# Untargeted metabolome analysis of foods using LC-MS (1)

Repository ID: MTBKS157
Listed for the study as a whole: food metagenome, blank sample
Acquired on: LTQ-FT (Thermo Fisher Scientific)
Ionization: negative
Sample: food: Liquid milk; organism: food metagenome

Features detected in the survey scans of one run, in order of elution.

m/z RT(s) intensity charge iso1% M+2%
889.106 780 2.6e3 - - -
503.157 780 2.4e3 - - -
685.107 780 2.3e3 - - -
455.098 783 2.0e4 - - -
463.040 783 1.5e4 - - -
489.141 783 1.4e4 - - -
523.042 783 1.4e4 - - -
767.175 783 1.0e4 - - -
797.206 783 7.0e3 - - -
772.101 783 5.2e3 1 31 -
525.127 783 4.7e3 - - -
519.151 783 4.3e3 - - -
557.152 783 2.8e3 - - -
417.121 783 2.6e3 - - -
719.216 783 2.4e3 - - -
457.074 783 2.1e3 - - -
387.120 783 2.1e3 - - -
555.031 785 6.6e3 - - -
545.003 785 4.6e3 - - -
897.139 785 4.3e3 - - -
539.057 785 4.1e3 - - -
751.201 785 3.7e3 - - -
447.066 785 3.3e3 - - -
537.572 785 1.9e3 - - -
552.427 788 7.6e3 - - -
737.129 788 5.9e3 - - -
302.099 788 4.5e3 - - -
836.255 788 3.4e3 - - -
536.169 788 3.1e3 - - -
475.998 788 2.8e3 - - -
552.436 788 2.6e3 - - -
598.196 790 2.2e4 1 12 -
940.313 790 2.0e4 1 34 -
613.808 790 1.1e4 - - -
630.194 790 1.1e4 1 22 -
972.301 790 1.0e4 - - -
620.166 790 7.2e3 - - -
486.027 790 6.3e3 - - -
952.243 790 4.6e3 - - -
696.170 790 3.8e3 - - -
502.212 790 3.5e3 - - -
557.087 792 5.2e3 - - -
837.204 792 5.2e3 - - -
1078.233 792 3.2e3 1 86 -
1110.319 792 2.5e3 - - -
440.022 792 2.3e3 - - -
533.130 794 1.3e4 - - -
155.009 794 1.3e4 - - -
585.171 794 9.0e3 - - -
928.147 794 4.3e3 - - -
506.157 797 1.7e4 - - -
781.176 797 1.2e4 - - -
754.217 797 1.1e4 - - -
412.109 797 6.2e3 - - -
424.939 797 5.3e3 - - -
700.195 797 3.9e3 - - -
595.077 797 3.8e3 - - -
502.197 797 3.6e3 - - -
497.131 797 3.4e3 - - -
550.031 799 2.3e4 1 32 -
715.080 799 1.6e4 - - -
333.006 799 1.6e4 - - -
690.508 799 1.6e4 - - -
920.047 799 1.5e4 - - -
727.098 799 1.5e4 - - -
691.089 799 1.5e4 - - -
347.034 799 1.4e4 - - -
437.900 799 1.4e4 - - -
901.020 799 1.2e4 - - -
1033.193 799 1.1e4 - - -
542.950 799 1.1e4 - - -
555.959 799 9.5e3 - - -
526.976 799 7.6e3 - - -
839.228 799 7.4e3 - - -
252.985 799 7.0e3 - - -
568.123 799 6.4e3 - - -
1084.157 799 5.8e3 - - -
648.005 799 5.4e3 - - -
577.085 799 4.3e3 - - -
677.091 799 4.3e3 - - -
781.015 799 4.0e3 - - -
415.036 799 3.8e3 - - -
462.909 799 3.4e3 - - -
657.043 799 3.3e3 - - -
368.280 799 2.4e3 - - -
384.989 801 2.4e4 - - -
591.968 801 1.6e4 - - -
816.016 801 1.6e4 1 38 -
369.016 801 1.1e4 - - -
830.971 801 1.0e4 - - -
497.109 801 7.8e3 - - -
518.962 801 7.6e3 - - -
497.920 801 5.8e3 - - -
370.992 801 5.7e3 - - -
584.045 801 5.5e3 - - -
502.189 801 5.4e3 - - -
800.043 801 5.2e3 - - -
456.062 801 4.6e3 - - -
368.274 801 4.1e3 - - -
690.499 803 1.8e4 - - -
613.781 803 1.7e4 - - -
539.130 803 1.5e4 - - -
592.976 803 1.5e4 - - -
789.135 803 1.3e4 - - -
1022.992 803 9.2e3 1 64 24
424.933 803 8.9e3 - - -
394.578 803 7.6e3 - - -
424.929 803 7.1e3 - - -
460.343 803 7.0e3 - - -
488.864 803 6.7e3 - - -
289.935 803 6.6e3 - - -
1169.348 803 5.7e3 - - -
613.759 803 4.5e3 - - -
533.920 803 2.6e3 - - -
965.292 805 2.0e4 1 30 -
552.423 805 1.9e4 - - -
981.172 805 1.8e4 - - -
424.944 805 1.5e4 - - -
1127.621 805 1.5e4 - - -
435.948 805 1.2e4 1 34 -
637.071 805 1.1e4 - - -
751.764 805 7.7e3 - - -
737.040 805 6.7e3 - - -
435.945 805 5.0e3 - - -
963.524 805 4.6e3 - - -
558.581 805 4.0e3 - - -
957.122 805 3.9e3 - - -
752.549 805 3.5e3 - - -
433.959 807 2.2e4 - - -
1031.323 807 1.9e4 - - -
716.215 807 1.7e4 - - -
908.236 807 1.7e4 - - -
872.908 807 1.7e4 1 47 -
847.056 807 1.4e4 - - -
680.887 807 1.4e4 - - -
630.180 807 1.3e4 - - -
527.071 807 1.3e4 - - -
192.022 807 1.3e4 - - -
701.953 807 1.2e4 - - -
613.813 807 1.2e4 - - -
1125.859 807 1.2e4 - - -
839.303 807 1.2e4 - - -
839.160 807 1.1e4 - - -
690.537 807 1.1e4 - - -
920.688 807 1.1e4 - - -
573.050 807 8.6e3 - - -
552.430 807 8.4e3 - - -
841.120 807 7.9e3 - - -
424.949 807 7.5e3 - - -
1129.390 807 7.4e3 - - -
789.184 807 6.9e3 - - -
518.088 807 6.8e3 - - -
935.282 807 6.6e3 - - -
397.000 807 6.6e3 - - -
492.098 807 6.4e3 - - -
564.713 807 6.2e3 - - -
468.073 807 6.1e3 - - -
1118.862 807 5.9e3 - - -
516.231 807 5.7e3 - - -
984.040 807 5.4e3 - - -
960.953 807 5.3e3 - - -
301.971 807 5.2e3 - - -
641.934 807 5.1e3 - - -
449.378 807 5.1e3 - - -
616.142 807 5.0e3 - - -
448.259 807 4.7e3 - - -
451.067 807 4.4e3 - - -
345.960 807 4.2e3 - - -
565.600 807 3.9e3 2 78 -
521.087 807 3.8e3 - - -
610.113 807 3.5e3 - - -
608.137 807 3.3e3 - - -
715.194 809 2.3e4 1 31 -
488.086 809 1.8e4 - - -
533.929 809 1.7e4 1 17 -
1007.303 809 1.7e4 1 43 -
512.084 809 1.5e4 - - -
490.091 809 1.4e4 - - -
298.068 809 1.1e4 - - -
625.982 809 1.1e4 - - -
866.168 809 1.1e4 - - -
520.067 809 1.0e4 - - -
800.158 809 1.0e4 - - -
765.231 809 9.3e3 - - -
391.965 809 9.2e3 - - -
690.488 809 9.0e3 - - -
684.130 809 9.0e3 - - -
613.772 809 8.3e3 - - -
394.586 809 8.2e3 - - -
833.955 809 5.9e3 - - -
670.153 809 3.5e3 - - -
1110.337 809 3.0e3 - - -
665.932 812 1.6e4 1 34 -
407.001 812 1.4e4 - - -
550.039 812 1.3e4 - - -
473.909 812 1.1e4 1 19 -
302.050 812 8.1e3 - - -
597.035 812 5.9e3 - - -
597.048 812 4.4e3 - - -
435.961 812 2.3e3 - - -
650.976 814 2.3e4 1 19 -
613.021 814 2.0e4 1 18 -
635.003 814 1.1e4 1 28 -
640.141 814 9.5e3 - - -
448.118 814 5.1e3 1 19 -
552.441 814 4.9e3 - - -
1120.167 814 4.5e3 1 75 -
613.095 814 4.2e3 - - -
502.219 814 2.7e3 - - -
326.941 814 2.7e3 - - -
438.962 814 1.9e3 - - -
492.071 816 9.9e3 - - -
736.240 816 7.8e3 1 28 -
747.133 816 7.0e3 1 28 -
518.974 816 5.4e3 - - -
1008.037 816 5.0e3 1 84 -
568.145 816 3.5e3 - - -
451.045 816 3.4e3 - - -
876.036 816 2.6e3 - - -
310.967 816 1.8e3 - - -
458.954 819 8.8e3 1 12 -
509.132 819 7.3e3 1 23 -
442.980 819 7.2e3 - - -
1158.122 819 5.6e3 1 64 -
457.936 819 3.2e3 - - -
1105.212 819 3.0e3 - - -
387.015 819 2.1e3 - - -
379.079 822 2.3e4 - - -
600.171 822 1.0e4 - - -
402.989 822 4.5e3 - - -
556.929 822 2.2e3 - - -
736.204 822 2.2e3 - - -
387.099 822 1.8e3 - - -
378.086 824 1.7e4 - - -
801.062 827 5.9e3 - - -
743.261 827 4.5e3 - - -
613.829 827 4.1e3 - - -
702.237 827 2.4e3 - - -
552.413 832 3.1e3 - - -
447.131 832 2.6e3 - - -
601.174 832 2.1e3 - - -
552.442 834 3.9e3 - - -
875.237 834 3.1e3 - - -
641.171 834 2.6e3 - - -
470.147 837 1.1e4 1 17 -
613.822 837 5.8e3 - - -
387.105 837 5.0e3 - - -
387.103 837 3.1e3 - - -
750.256 840 1.5e4 1 25 -
604.239 840 1.1e4 1 24 -
594.210 840 6.5e3 1 36 42
936.316 840 4.8e3 - - -
946.345 840 3.2e3 1 31 -
623.996 840 2.9e3 - - -
1092.360 840 2.4e3 - - -
895.182 840 2.2e3 - - -
515.120 842 1.1e4 1 19 -
179.055 842 6.3e3 - - -
377.075 842 3.0e3 - - -
613.780 842 3.0e3 - - -
553.075 842 2.8e3 - - -
161.045 842 2.6e3 - - -
588.045 842 2.1e3 - - -
380.083 845 1.4e4 - - -
690.522 845 5.9e3 - - -
639.071 845 2.0e3 - - -
476.129 845 2.0e3 - - -
928.147 847 3.8e3 - - -
584.045 847 3.7e3 - - -
1380.978 847 3.5e3 - - -
1091.216 847 2.3e3 - - -
264.951 847 1.9e3 - - -
793.122 850 1.5e4 1 28 -
690.507 850 7.1e3 - - -
179.055 850 7.1e3 - - -
451.014 850 5.9e3 - - -
987.123 850 3.9e3 1 39 -
424.937 850 3.7e3 - - -
645.016 850 3.6e3 - - -
558.091 850 3.6e3 - - -
971.149 850 3.3e3 - - -
629.043 850 2.7e3 - - -
460.344 850 2.7e3 - - -
749.110 850 2.4e3 - - -
1137.226 850 2.2e3 - - -
531.151 850 2.1e3 - - -
595.043 850 2.1e3 - - -
279.906 850 1.9e3 - - -
368.280 850 1.8e3 - - -
607.061 852 1.8e4 - - -
475.126 852 8.8e3 - - -
777.148 852 6.3e3 - - -
552.410 852 5.2e3 - - -
453.011 852 4.3e3 - - -
424.931 852 3.9e3 - - -
394.580 852 3.9e3 - - -
502.190 852 2.8e3 - - -
650.207 852 2.2e3 - - -
764.184 852 1.9e3 - - -
781.176 855 1.2e4 - - -
429.121 855 5.8e3 - - -
1348.902 855 3.0e3 - - -
421.062 855 2.9e3 - - -
1353.984 855 2.8e3 - - -
534.134 855 2.7e3 - - -
872.133 855 2.0e3 - - -
622.017 855 1.8e3 - - -
300.047 857 1.6e4 - - -
795.119 857 1.0e4 1 28 -
552.433 857 5.3e3 - - -
785.088 857 5.2e3 1 30 -
1145.271 857 5.1e3 1 39 -
591.088 857 4.9e3 - - -
441.068 857 3.4e3 - - -
787.065 857 3.2e3 - - -
977.290 857 2.5e3 - - -
1012.169 857 2.4e3 - - -
989.120 857 2.0e3 - - -
482.422 857 1.9e3 - - -
557.088 860 1.8e4 - - -
380.083 860 1.3e4 - - -
632.197 860 9.0e3 1 26 -
653.086 860 8.9e3 - - -
867.188 860 8.3e3 1 33 -
525.081 860 8.2e3 1 27 -
790.227 860 7.1e3 1 31 -
609.058 860 6.9e3 - - -
719.173 860 6.8e3 - - -
1162.247 860 5.4e3 - - -
943.238 860 5.1e3 1 35 -
915.199 860 3.7e3 - - -
1255.298 860 3.1e3 1 50 -
949.168 860 3.0e3 1 39 -
374.994 860 2.9e3 - - -
675.167 860 2.6e3 - - -
561.057 860 2.3e3 - - -
435.041 860 2.1e3 - - -
655.062 860 2.1e3 - - -
613.766 860 2.0e3 - - -
1129.170 860 1.9e3 - - -
722.191 862 2.3e4 1 22 7
897.219 862 1.6e4 1 28 14
440.076 862 9.9e3 1 22 -
613.796 862 7.0e3 - - -
773.245 862 5.3e3 1 45 -
851.215 862 3.9e3 1 34 -
259.021 862 3.8e3 - - -
717.103 862 3.7e3 - - -
608.065 862 3.5e3 - - -
721.169 862 2.5e3 - - -
513.117 862 2.1e3 - - -
623.055 862 2.0e3 - - -
191.019 865 1.6e4 - - -
533.130 865 1.1e4 - - -
537.057 865 8.5e3 - - -
684.015 865 5.5e3 - - -
1061.298 865 5.3e3 1 34 40
421.072 865 5.1e3 1 20 -
984.264 865 5.0e3 1 43 -
573.084 865 4.4e3 - - -
1135.229 865 3.2e3 1 50 -
631.105 865 2.9e3 - - -
716.192 865 2.8e3 - - -
1142.150 865 2.1e3 - - -
995.195 865 1.8e3 - - -
782.194 867 2.1e4 1 29 -
440.085 867 1.8e4 1 19 -
380.083 867 1.3e4 - - -
690.529 867 8.4e3 - - -
1011.167 867 7.2e3 - - -
552.426 867 5.8e3 - - -
394.596 867 4.7e3 - - -
531.115 867 4.1e3 - - -
782.179 867 3.5e3 - - -
556.159 867 3.5e3 - - -
509.107 867 3.1e3 - - -
829.233 867 2.5e3 - - -
368.289 867 2.2e3 - - -
797.115 867 1.8e3 - - -
556.115 870 6.8e3 - - -
974.303 870 5.3e3 1 47 -
613.827 870 4.8e3 - - -
670.063 870 4.3e3 - - -
719.164 870 3.2e3 - - -
1163.246 870 2.5e3 - - -
691.042 870 2.0e3 - - -
326.950 870 1.9e3 - - -
914.196 872 1.2e4 1 29 11
1123.296 872 6.5e3 1 38 -
1161.244 875 1.2e4 - - -
789.176 875 5.7e3 - - -
779.145 875 3.8e3 - - -
424.953 875 3.5e3 - - -
976.288 875 3.2e3 - - -
879.165 875 2.7e3 - - -
515.097 875 2.6e3 - - -
857.117 875 2.4e3 - - -
575.003 875 2.0e3 - - -
644.162 875 1.9e3 - - -
707.015 875 1.9e3 - - -
